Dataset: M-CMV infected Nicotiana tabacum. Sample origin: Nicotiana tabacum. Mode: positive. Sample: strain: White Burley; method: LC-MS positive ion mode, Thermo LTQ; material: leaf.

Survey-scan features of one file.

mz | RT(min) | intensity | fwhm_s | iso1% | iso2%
768.8 | 5.34 | 1.4e4 | 2 | - | -
851.6 | 5.34 | 1.3e4 | 6 | 59 | -
953.8 | 5.34 | 1.2e4 | 10 | - | -
957.8 | 5.34 | 1.1e4 | 5 | - | -
587.4 | 5.34 | 9.3e3 | 5 | - | -
631.8 | 5.35 | 5.0e4 | 6 | - | -
572.3 | 5.35 | 2.8e4 | 3 | - | -
673.5 | 5.35 | 2.1e4 | 2 | - | -
784.0 | 5.35 | 1.5e4 | 1 | - | -
906.3 | 5.35 | 1.4e4 | 3 | - | -
863.9 | 5.35 | 1.3e4 | 9 | - | -
617.4 | 5.35 | 1.3e4 | 8 | - | -
292.6 | 5.35 | 1.3e4 | 3 | - | -
421.4 | 5.36 | 3.8e4 | 3 | - | -
227.1 | 5.36 | 2.9e4 | 13 | - | -
286.4 | 5.36 | 1.9e4 | 6 | - | -
864.8 | 5.36 | 1.6e4 | 6 | - | -
775.8 | 5.36 | 1.6e4 | 3 | - | -
536.4 | 5.36 | 1.5e4 | 3 | - | -
583.3 | 5.36 | 1.5e4 | 3 | - | -
698.8 | 5.36 | 1.5e4 | 2 | - | -
883.8 | 5.36 | 1.3e4 | 8 | - | -
859.4 | 5.36 | 1.2e4 | 6 | - | -
767.7 | 5.36 | 1.2e4 | 16 | - | -
918.2 | 5.36 | 1.2e4 | 4 | - | -
688.4 | 5.36 | 1.0e4 | 4 | - | -
876.4 | 5.36 | 9.2e3 | 5 | - | -
552.2 | 5.36 | 2.8e4 | 3 | - | -
862.8 | 5.36 | 1.4e4 | 8 | - | -
884.3 | 5.36 | 1.1e4 | 7 | - | -
216.3 | 5.36 | 8.9e3 | 8 | - | -
638.7 | 5.37 | 1.9e4 | 3 | - | -
713.8 | 5.37 | 1.2e4 | 5 | - | -
568.7 | 5.37 | 1.2e4 | 2 | - | -
746.9 | 5.37 | 9.2e3 | 3 | - | -
409.5 | 5.38 | 4.4e4 | 3 | 27 | -
888.9 | 5.38 | 2.4e4 | 13 | - | -
882.6 | 5.38 | 1.5e4 | 5 | - | -
925.1 | 5.38 | 9.6e3 | 13 | - | -
393.5 | 5.39 | 2.2e4 | 5 | - | -
387.3 | 5.39 | 2.1e4 | 2 | - | -
122.7 | 5.39 | 2.0e4 | 5 | - | -
394.5 | 5.39 | 1.1e4 | 4 | - | -
683.4 | 5.39 | 9.6e3 | 3 | - | -
395.5 | 5.39 | 3.1e4 | 3 | - | -
353.5 | 5.39 | 2.7e4 | 2 | - | -
965.3 | 5.39 | 2.3e4 | 2 | - | -
743.8 | 5.39 | 1.6e4 | 6 | - | -
676.6 | 5.39 | 1.6e4 | 2 | - | -
902.9 | 5.39 | 1.4e4 | 4 | - | -
492.6 | 5.39 | 1.3e4 | 1 | - | -
934.9 | 5.39 | 1.0e4 | 3 | - | -
626.3 | 5.40 | 4.9e4 | 5 | - | -
506.2 | 5.40 | 3.5e4 | 1 | - | -
491.6 | 5.40 | 2.3e4 | 2 | - | -
839.3 | 5.40 | 1.6e4 | 3 | - | -
977.6 | 5.40 | 1.5e4 | 10 | - | -
697.6 | 5.40 | 1.5e4 | 4 | - | -
771.4 | 5.40 | 1.3e4 | 3 | - | -
383.4 | 5.40 | 1.3e4 | 4 | - | -
427.4 | 5.40 | 1.2e4 | 4 | - | -
464.0 | 5.40 | 1.1e4 | 4 | - | -
832.8 | 5.40 | 1.0e4 | 5 | - | -
656.4 | 5.40 | 9.8e3 | 3 | - | -
872.9 | 5.40 | 9.6e3 | 6 | - | -
715.2 | 5.40 | 9.3e3 | 3 | - | -
599.5 | 5.40 | 9.3e3 | 8 | - | -
647.8 | 5.40 | 9.0e3 | 4 | - | -
843.8 | 5.40 | 9.0e3 | 7 | - | -
275.4 | 5.40 | 8.9e3 | 5 | - | -
960.6 | 5.41 | 4.6e4 | 4 | 67 | -
403.3 | 5.41 | 3.9e4 | 2 | - | -
959.9 | 5.41 | 3.2e4 | 2 | - | -
880.1 | 5.41 | 2.8e4 | 4 | - | -
834.5 | 5.41 | 2.6e4 | 16 | 78 | -
720.8 | 5.41 | 2.1e4 | 2 | - | -
903.8 | 5.41 | 2.1e4 | 2 | - | -
861.2 | 5.41 | 1.9e4 | 3 | - | -
408.8 | 5.41 | 1.5e4 | 4 | - | -
425.5 | 5.41 | 1.3e4 | 3 | - | -
739.2 | 5.41 | 1.2e4 | 2 | - | -
930.7 | 5.41 | 1.2e4 | 6 | - | -
605.9 | 5.41 | 1.1e4 | 2 | - | -
651.6 | 5.41 | 1.1e4 | 4 | - | -
337.3 | 5.41 | 1.0e4 | 6 | - | -
388.2 | 5.41 | 9.3e3 | 6 | - | -
779.3 | 5.41 | 9.0e3 | 4 | - | -
633.6 | 5.41 | 5.3e4 | 2 | - | -
632.6 | 5.41 | 5.0e4 | 5 | - | -
881.8 | 5.41 | 3.9e4 | 4 | - | -
300.3 | 5.41 | 3.8e4 | 2 | - | -
577.6 | 5.41 | 3.7e4 | 2 | 50 | 28
865.3 | 5.41 | 3.1e4 | 4 | - | -
576.9 | 5.41 | 2.8e4 | 1 | - | -
863.3 | 5.41 | 2.2e4 | 2 | 64 | -
904.8 | 5.41 | 2.1e4 | 10 | - | -
398.2 | 5.41 | 1.9e4 | 2 | - | -
719.0 | 5.41 | 1.9e4 | 5 | - | -
233.3 | 5.41 | 1.6e4 | 2 | - | -
206.2 | 5.41 | 1.6e4 | 3 | - | -
